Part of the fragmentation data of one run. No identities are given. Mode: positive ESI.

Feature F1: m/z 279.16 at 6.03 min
57.071 <29> | 67.055 <15> | 69.070 <5> | 81.070 <21> | 93.070 <7> | 95.086 <18> | 99.044 <4> | 107.086 <5> | 109.101 <9> | 121.101 <6> | 123.117 <4> | 135.117 <4> | 149.023 <100> | 150.027 <6>

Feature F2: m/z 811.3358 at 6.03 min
195.063 <55> | 209.078 <18> | 281.099 <100> | 282.103 <8> | 295.115 <32> | 296.118 <3> | 367.136 <48> | 368.139 <5> | 381.152 <22> | 453.173 <19> | 454.177 <3> | 467.189 <12> | 539.210 <7> | 553.227 <4>

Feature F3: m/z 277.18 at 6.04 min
67.055 <15> | 69.070 <13> | 79.055 <18> | 81.070 <25> | 93.070 <33> | 95.086 <16> | 105.070 <10> | 107.086 <22> | 109.101 <11> | 111.044 <11> | 121.101 <15> | 135.117 <14> | 137.060 <100> | 147.117 <10>

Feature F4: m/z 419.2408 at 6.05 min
81.070 <5> | 93.070 <4> | 95.086 <8> | 107.086 <6> | 109.102 <6> | 121.101 <6> | 133.102 <5> | 135.117 <4> | 137.060 <19> | 147.117 <4> | 235.976 <6> | 317.172 <100> | 318.176 <13> | 335.184 <9>

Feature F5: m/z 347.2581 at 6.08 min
93.070 <44> | 95.086 <68> | 101.060 <55> | 107.086 <69> | 109.101 <82> | 111.081 <49> | 119.086 <44> | 121.101 <100> | 133.101 <43> | 135.117 <55> | 139.075 <54> | 147.117 <43> | 159.117 <39> | 203.179 <93>

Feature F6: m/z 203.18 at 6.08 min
69.070 <13> | 81.070 <33> | 84.960 <20> | 95.086 <64> | 105.070 <35> | 107.086 <29> | 109.101 <52> | 119.086 <48> | 121.101 <23> | 133.101 <52> | 147.117 <76> | 161.132 <34> | 175.148 <16> | 203.179 <100>

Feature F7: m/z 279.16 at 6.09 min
57.071 <9> | 63.980 <7> | 67.055 <15> | 71.086 <4> | 81.070 <21> | 93.070 <4> | 95.086 <20> | 107.086 <4> | 109.101 <10> | 121.101 <4> | 123.117 <5> | 149.023 <100> | 150.027 <7> | 223.111 <4>

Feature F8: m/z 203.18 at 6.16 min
81.070 <21> | 93.070 <15> | 95.086 <54> | 105.070 <23> | 107.086 <32> | 109.101 <37> | 119.086 <22> | 121.101 <17> | 123.117 <8> | 133.101 <28> | 147.117 <49> | 161.132 <20> | 175.148 <10> | 203.180 <100>

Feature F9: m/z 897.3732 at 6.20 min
195.063 <53> | 209.078 <14> | 281.099 <100> | 282.103 <7> | 295.115 <27> | 367.136 <54> | 368.141 <5> | 381.152 <19> | 382.154 <3> | 453.173 <23> | 454.177 <3> | 467.188 <11> | 539.210 <10> | 553.225 <6>

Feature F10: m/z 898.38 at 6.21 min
195.063 <53> | 196.066 <6> | 209.078 <15> | 281.099 <100> | 282.103 <19> | 295.115 <27> | 296.118 <6> | 367.136 <48> | 368.140 <12> | 381.152 <17> | 453.173 <20> | 454.176 <8> | 467.189 <9> | 539.211 <8>

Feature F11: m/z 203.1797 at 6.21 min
81.070 <22> | 84.960 <10> | 93.070 <16> | 95.086 <55> | 105.070 <25> | 107.086 <32> | 109.101 <38> | 119.086 <26> | 121.101 <17> | 133.101 <27> | 147.117 <49> | 161.132 <23> | 175.148 <12> | 203.179 <100>

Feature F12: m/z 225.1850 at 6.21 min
55.055 <18> | 57.071 <16> | 67.055 <42> | 69.070 <30> | 71.086 <7> | 81.070 <84> | 83.086 <22> | 95.086 <100> | 97.102 <19> | 109.065 <7> | 109.101 <66> | 123.117 <28> | 137.132 <7> | 179.179 <10>

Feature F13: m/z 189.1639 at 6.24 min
67.055 <6> | 81.070 <22> | 91.055 <16> | 93.070 <14> | 95.086 <31> | 105.070 <23> | 107.086 <28> | 109.102 <10> | 119.086 <35> | 121.101 <10> | 133.101 <50> | 147.117 <32> | 161.132 <13> | 189.164 <100>

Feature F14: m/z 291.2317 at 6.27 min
67.055 <29> | 69.071 <20> | 79.055 <48> | 81.070 <54> | 93.070 <100> | 95.086 <41> | 105.070 <15> | 107.086 <72> | 109.101 <22> | 119.086 <17> | 121.101 <64> | 133.101 <20> | 135.117 <79> | 149.132 <48>

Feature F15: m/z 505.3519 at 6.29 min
55.055 <39> | 67.055 <73> | 79.055 <39> | 81.070 <69> | 83.086 <48> | 93.070 <59> | 95.086 <47> | 97.102 <100> | 107.086 <66> | 109.101 <59> | 119.086 <28> | 121.101 <31> | 125.096 <82> | 135.117 <32>

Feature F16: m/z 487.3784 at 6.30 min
69.070 <39> | 81.070 <62> | 95.086 <98> | 97.102 <33> | 107.086 <75> | 109.101 <63> | 119.086 <34> | 121.101 <100> | 123.117 <43> | 133.101 <78> | 135.117 <69> | 147.117 <34> | 149.132 <54> | 161.132 <84>

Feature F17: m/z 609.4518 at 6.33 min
67.055 <68> | 81.070 <100> | 83.086 <60> | 93.070 <79> | 95.086 <99> | 107.086 <60> | 109.101 <65> | 119.086 <76> | 121.101 <66> | 133.101 <64> | 145.101 <68> | 157.101 <67> | 185.133 <71> | 197.132 <68>

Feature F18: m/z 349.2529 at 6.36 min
81.070 <54> | 93.070 <87> | 95.086 <66> | 105.070 <69> | 107.086 <76> | 109.102 <52> | 119.086 <100> | 121.101 <98> | 131.086 <61> | 133.101 <67> | 143.086 <39> | 145.101 <80> | 157.101 <55> | 159.117 <42>

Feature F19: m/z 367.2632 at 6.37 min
81.070 <59> | 93.070 <76> | 95.086 <67> | 105.070 <65> | 107.086 <63> | 109.101 <51> | 119.086 <100> | 121.101 <65> | 131.085 <68> | 133.101 <68> | 145.101 <91> | 157.101 <53> | 159.117 <52> | 161.096 <47>

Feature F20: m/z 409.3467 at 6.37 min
81.070 <56> | 85.065 <55> | 95.086 <100> | 107.086 <69> | 109.101 <77> | 121.101 <75> | 133.101 <49> | 135.117 <65> | 145.101 <52> | 147.117 <59> | 159.117 <47> | 161.132 <55> | 187.148 <55> | 201.164 <56>

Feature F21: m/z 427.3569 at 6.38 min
81.070 <81> | 85.065 <64> | 95.086 <100> | 107.086 <69> | 109.101 <75> | 119.086 <54> | 121.101 <73> | 123.117 <93> | 135.117 <57> | 147.117 <57> | 149.132 <49> | 159.117 <58> | 213.164 <57> | 243.210 <59>

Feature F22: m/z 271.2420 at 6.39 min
81.070 <32> | 95.086 <52> | 109.102 <48> | 121.101 <26> | 123.117 <24> | 135.117 <25> | 147.117 <27> | 149.132 <33> | 161.132 <37> | 163.148 <29> | 175.148 <34> | 201.164 <27> | 215.179 <27> | 271.242 <100>

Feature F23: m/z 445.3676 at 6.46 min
69.071 <60> | 81.070 <96> | 83.086 <50> | 93.070 <33> | 95.086 <100> | 107.086 <46> | 109.101 <80> | 121.101 <37> | 123.117 <34> | 135.117 <40> | 157.101 <36> | 159.117 <37> | 175.112 <47> | 445.368 <36>

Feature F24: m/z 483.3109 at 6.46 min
81.070 <44> | 95.086 <100> | 97.102 <28> | 107.086 <44> | 109.101 <41> | 119.086 <45> | 121.101 <35> | 133.101 <35> | 147.117 <30> | 189.164 <46> | 235.133 <37> | 247.133 <57> | 437.305 <55> | 483.309 <92>

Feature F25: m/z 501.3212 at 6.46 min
81.070 <42> | 95.086 <100> | 105.070 <28> | 107.086 <38> | 109.101 <28> | 119.086 <44> | 121.101 <32> | 133.101 <46> | 147.117 <33> | 161.132 <33> | 189.164 <96> | 235.132 <27> | 437.304 <28> | 483.310 <49>

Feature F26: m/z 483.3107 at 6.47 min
81.070 <43> | 95.086 <100> | 107.086 <41> | 109.101 <36> | 119.086 <40> | 121.101 <33> | 133.101 <32> | 147.117 <29> | 189.164 <47> | 235.132 <33> | 247.133 <56> | 437.304 <45> | 438.308 <28> | 483.310 <69>

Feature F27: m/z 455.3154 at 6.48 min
81.070 <100> | 93.070 <27> | 95.086 <93> | 105.070 <43> | 107.086 <45> | 109.101 <64> | 119.086 <100> | 121.101 <39> | 133.101 <55> | 135.117 <22> | 147.117 <48> | 159.117 <25> | 161.132 <65> | 189.164 <100>

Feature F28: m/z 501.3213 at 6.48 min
81.070 <41> | 89.060 <31> | 95.086 <100> | 105.070 <25> | 107.086 <38> | 109.101 <32> | 119.086 <51> | 121.101 <26> | 133.101 <48> | 147.117 <31> | 161.132 <28> | 189.164 <81> | 190.167 <25> | 483.310 <30>

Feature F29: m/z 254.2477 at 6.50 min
55.055 <30> | 57.071 <52> | 69.070 <86> | 71.086 <31> | 81.070 <40> | 83.086 <100> | 95.086 <43> | 97.102 <72> | 100.076 <28> | 111.117 <26> | 114.092 <27> | 121.101 <33> | 135.117 <30> | 149.132 <24>

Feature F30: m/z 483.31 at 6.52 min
81.070 <52> | 93.070 <39> | 95.086 <100> | 107.086 <59> | 109.101 <43> | 119.086 <48> | 121.101 <52> | 133.101 <38> | 147.117 <31> | 189.164 <47> | 235.132 <36> | 247.133 <44> | 437.303 <46> | 483.306 <81>

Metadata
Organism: Euphorbiaceae
MS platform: Q-Exactive Plus
Preparation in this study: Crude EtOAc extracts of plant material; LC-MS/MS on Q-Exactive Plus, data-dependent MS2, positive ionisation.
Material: plant crude extract
Setting: New Caledonia
Method: Q-Exactive Plus, ddMS2, positive mode
Extract: ethyl acetate
Study: New Caledonian Euphorbiaceae part2
